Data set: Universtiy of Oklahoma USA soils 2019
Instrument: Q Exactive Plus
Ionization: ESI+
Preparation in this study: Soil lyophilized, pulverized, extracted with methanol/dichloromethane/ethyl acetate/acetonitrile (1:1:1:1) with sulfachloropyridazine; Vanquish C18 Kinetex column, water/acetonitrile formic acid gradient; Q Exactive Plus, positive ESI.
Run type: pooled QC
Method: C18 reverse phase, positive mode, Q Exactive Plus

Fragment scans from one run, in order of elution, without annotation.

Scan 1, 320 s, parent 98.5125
56.965(100)

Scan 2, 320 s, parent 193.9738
56.965(4),
58.066(25),
107.049(17),
135.044(100),
152.947(3),
170.957(3)

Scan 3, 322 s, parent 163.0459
80.945(6),
84.960(5),
105.034(7),
116.966(9),
122.019(7),
138.034(6),
139.982(16),
140.030(100),
163.046(60)

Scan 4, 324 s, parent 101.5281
56.965(100),
59.061(3),
70.013(17),
79.018(50),
88.024(17)

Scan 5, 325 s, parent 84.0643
56.050(100),
57.071(7),
67.055(5),
67.093(4)

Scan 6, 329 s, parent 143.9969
70.066(3),
70.947(9),
84.960(100),
98.060(12),
98.097(4),
102.970(18),
120.981(3),
125.986(4),
143.997(3)

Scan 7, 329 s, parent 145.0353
60.987(4),
62.930(3),
78.998(7),
97.008(11),
104.009(4),
121.966(6),
122.019(100),
140.030(2),
145.035(15)

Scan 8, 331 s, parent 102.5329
56.965(100),
70.013(12),
79.018(52),
88.024(20)

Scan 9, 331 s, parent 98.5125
56.965(100),
57.045(2)

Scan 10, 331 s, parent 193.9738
56.966(5),
58.066(26),
105.034(5),
107.049(17),
135.044(100),
152.947(3),
170.958(3)

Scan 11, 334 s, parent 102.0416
56.965(100),
70.013(10),
79.018(51),
88.024(23)

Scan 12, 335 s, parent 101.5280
56.965(100),
59.061(3),
70.013(16),
79.018(48),
88.024(17)

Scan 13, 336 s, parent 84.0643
56.050(100)

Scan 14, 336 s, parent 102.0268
56.965(100),
70.013(13),
79.018(55),
88.024(21)

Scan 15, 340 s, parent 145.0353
60.987(4),
62.930(4),
78.998(7),
97.008(12),
104.009(4),
121.966(8),
122.019(100),
140.030(3),
145.035(18)

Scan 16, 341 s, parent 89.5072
61.029(25),
64.891(5),
72.045(24),
72.081(100)

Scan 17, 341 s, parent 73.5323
51.718(15),
55.844(14),
56.050(100),
57.034(35),
59.222(15)

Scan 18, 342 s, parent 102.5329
56.965(100),
70.013(10),
79.018(37),
88.023(19)

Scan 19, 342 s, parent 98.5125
56.965(100)

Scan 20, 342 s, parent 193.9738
56.966(3),
58.066(28),
107.049(18),
135.044(100),
152.947(2)

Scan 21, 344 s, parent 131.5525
60.987(3),
69.070(3),
78.997(5),
80.993(4),
86.097(57),
97.008(12),
99.004(53),
104.009(3),
122.019(100)

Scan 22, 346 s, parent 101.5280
56.965(100),
59.061(4),
70.013(15),
79.018(49),
88.024(19)

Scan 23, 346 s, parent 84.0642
56.050(100)

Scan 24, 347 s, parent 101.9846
56.965(100),
70.013(12),
79.018(46),
88.024(21)

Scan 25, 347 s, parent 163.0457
56.966(2),
69.950(6),
69.954(4),
80.946(6),
84.960(3),
105.034(11),
116.966(6),
122.019(6),
138.034(8),
139.982(15),
140.030(100),
163.046(61)

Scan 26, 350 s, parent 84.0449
56.050(22),
84.045(100)

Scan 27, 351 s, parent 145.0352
60.987(3),
62.930(5),
78.997(6),
97.008(11),
104.009(4),
120.023(2),
121.966(10),
122.019(100),
145.035(22)

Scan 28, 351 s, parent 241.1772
56.965(3),
57.071(2),
65.057(2),
69.004(1),
78.019(1),
81.070(2),
83.085(2),
84.960(10),
93.070(2),
98.988(2),
109.101(2),
176.981(11),
199.996(41),
218.007(25),
223.012(3),
241.177(100)

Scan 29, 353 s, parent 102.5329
56.965(100),
70.013(9),
79.018(42),
88.023(24)

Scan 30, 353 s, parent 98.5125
56.965(100),
70.974(2)

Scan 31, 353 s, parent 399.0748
53.039(2),
56.965(22),
84.960(10),
95.050(4),
105.034(71),
149.060(64),
179.001(19),
197.012(84),
202.017(4),
215.022(24),
220.028(15),
238.038(3),
267.053(13),
285.064(3),
371.080(22),
399.074(100)

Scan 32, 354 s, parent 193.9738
56.966(4),
58.066(25),
107.049(17),
135.044(100),
170.958(4),
176.071(3)

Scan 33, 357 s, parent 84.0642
55.047(4),
56.050(100),
62.019(4)

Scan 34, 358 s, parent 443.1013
56.966(13),
95.049(2),
105.034(42),
119.001(2),
149.060(54),
163.027(8),
179.001(10),
186.044(2),
197.012(42),
202.017(2),
215.023(12),
220.028(7),
267.053(8),
293.070(2),
300.818(2),
311.080(8),
415.105(9),
443.101(100)

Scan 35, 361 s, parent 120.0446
102.092(100)

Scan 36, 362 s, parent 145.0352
60.987(4),
62.930(6),
78.998(6),
84.960(3),
97.008(12),
104.009(3),
120.024(3),
121.966(12),
122.019(100),
140.030(3),
145.035(21)

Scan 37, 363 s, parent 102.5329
56.966(100),
70.013(10),
79.018(38),
88.024(20)

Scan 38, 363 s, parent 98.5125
56.965(100),
57.045(3),
70.066(3)

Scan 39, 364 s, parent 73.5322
53.852(16),
56.050(100),
56.058(16),
56.595(16),
57.034(35),
62.509(15)

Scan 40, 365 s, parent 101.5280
56.965(100),
59.061(4),
70.013(15),
79.018(46),
88.024(17)

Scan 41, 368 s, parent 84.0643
56.050(100),
70.083(24),
70.087(8)

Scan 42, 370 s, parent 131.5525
60.987(2),
69.071(5),
78.997(6),
80.993(3),
86.097(69),
97.008(9),
99.004(53),
122.019(100)

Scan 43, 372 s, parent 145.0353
60.987(5),
62.930(7),
78.997(6),
84.960(3),
97.008(13),
104.009(4),
120.024(2),
121.966(15),
122.019(100),
140.030(3),
145.035(21)

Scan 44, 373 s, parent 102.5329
56.965(100),
70.013(14),
79.018(36),
88.024(23)

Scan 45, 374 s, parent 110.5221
56.966(11),
60.045(8),
69.045(3),
72.938(5),
77.999(12),
79.018(3),
87.004(100),
88.005(15),
88.024(16),
90.948(5),
96.010(11),
97.010(10),
97.029(4),
99.014(6)

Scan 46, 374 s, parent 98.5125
56.965(100)

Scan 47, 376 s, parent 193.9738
58.066(26),
107.049(19),
135.044(100),
152.947(3),
170.957(3),
176.070(3)

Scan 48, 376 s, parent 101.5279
56.965(100),
59.061(5),
70.013(14),
79.018(45),
88.024(17)

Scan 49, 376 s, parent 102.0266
56.965(100),
70.013(12),
79.018(50),
88.023(17)

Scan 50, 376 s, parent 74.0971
56.050(16),
57.034(7),
57.045(1),
57.071(1),
74.097(100)

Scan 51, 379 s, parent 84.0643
56.050(100)

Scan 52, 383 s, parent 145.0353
60.987(3),
62.930(10),
78.998(6),
84.960(2),
97.008(12),
104.009(4),
120.024(2),
121.966(19),
122.019(100),
140.030(3),
145.035(24)

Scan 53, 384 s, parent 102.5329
56.965(100),
70.013(12),
79.018(37),
88.023(23)

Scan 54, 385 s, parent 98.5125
56.965(100),
57.045(4)

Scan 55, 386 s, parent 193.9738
56.965(2),
58.066(24),
107.049(18),
135.044(100),
152.947(2),
170.958(3),
176.070(2)

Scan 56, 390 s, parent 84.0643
56.050(100),
59.929(5)

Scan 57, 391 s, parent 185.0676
56.965(7),
84.960(100),
91.055(38),
102.971(14),
114.956(4),
115.964(3),
116.002(3),
116.972(5),
117.980(3),
120.981(4),
125.986(13),
134.012(3),
143.997(14),
153.046(3),
162.007(10),
162.051(6)

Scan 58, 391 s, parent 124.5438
83.061(100),
84.045(16),
84.056(27),
107.061(30)

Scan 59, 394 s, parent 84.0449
56.050(18),
84.045(100)

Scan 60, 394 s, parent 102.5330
56.965(100),
70.013(13),
70.974(3),
79.018(48),
88.023(28)

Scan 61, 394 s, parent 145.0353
60.987(4),
62.930(11),
78.998(7),
84.960(2),
97.008(14),
104.009(3),
120.024(3),
121.966(25),
122.019(100),
140.030(3),
145.035(23)

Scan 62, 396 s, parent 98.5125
56.965(100),
57.045(2),
70.066(3)

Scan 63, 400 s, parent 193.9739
58.066(26),
107.049(20),
135.044(100),
170.957(3)

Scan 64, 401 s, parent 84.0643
56.050(100),
56.892(5),
58.938(5),
77.014(5)

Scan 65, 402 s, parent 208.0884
56.965(4),
84.960(100),
102.971(14),
120.981(3),
125.986(18),
143.997(23),
167.013(9),
176.067(2),
184.969(3)

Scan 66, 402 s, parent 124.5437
83.061(100),
84.045(12),
84.056(25),
107.061(26)

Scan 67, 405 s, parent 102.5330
56.965(100),
70.013(7),
70.991(5),
79.018(37),
88.024(20)

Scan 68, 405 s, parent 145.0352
62.930(17),
78.998(5),
84.960(4),
97.008(14),
104.009(3),
120.024(3),
121.966(37),
122.019(100),
145.035(25)

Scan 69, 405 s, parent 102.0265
56.965(100),
70.013(11),
79.018(43),
88.024(20)

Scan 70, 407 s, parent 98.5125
56.965(100),
57.045(6),
70.066(2)

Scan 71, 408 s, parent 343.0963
56.965(69),
105.034(30),
129.022(15),
131.038(21),
147.033(12),
149.048(38),
163.075(15),
172.064(9),
197.012(29),
215.022(8),
235.063(13),
253.074(83),
271.085(32),
276.090(20),
279.053(51),
297.064(100),
302.070(29),
320.080(26)

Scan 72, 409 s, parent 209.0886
55.055(3),
56.965(9),
57.070(7),
70.990(4),
81.070(3),
84.960(100),
85.963(13),
97.065(2),
102.970(12),
107.086(2),
125.986(15),
126.990(8),
131.049(4),
143.997(13),
145.000(9),
153.127(2),
167.013(4),
185.968(3)

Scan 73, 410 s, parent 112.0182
56.965(30),
61.040(9),
68.008(9),
73.956(5),
77.013(40),
89.002(100),
95.024(7),
98.008(58),
100.011(9),
100.030(6),
112.018(7)

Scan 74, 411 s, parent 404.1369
56.965(86),
129.022(8),
131.038(18),
149.048(30),
179.001(10),
197.012(55),
215.022(10),
253.074(76),
261.042(7),
271.085(52),
276.091(10),
279.055(51),
297.064(100),
302.070(23),
320.080(26),
363.112(81),
381.121(42),
404.136(36)
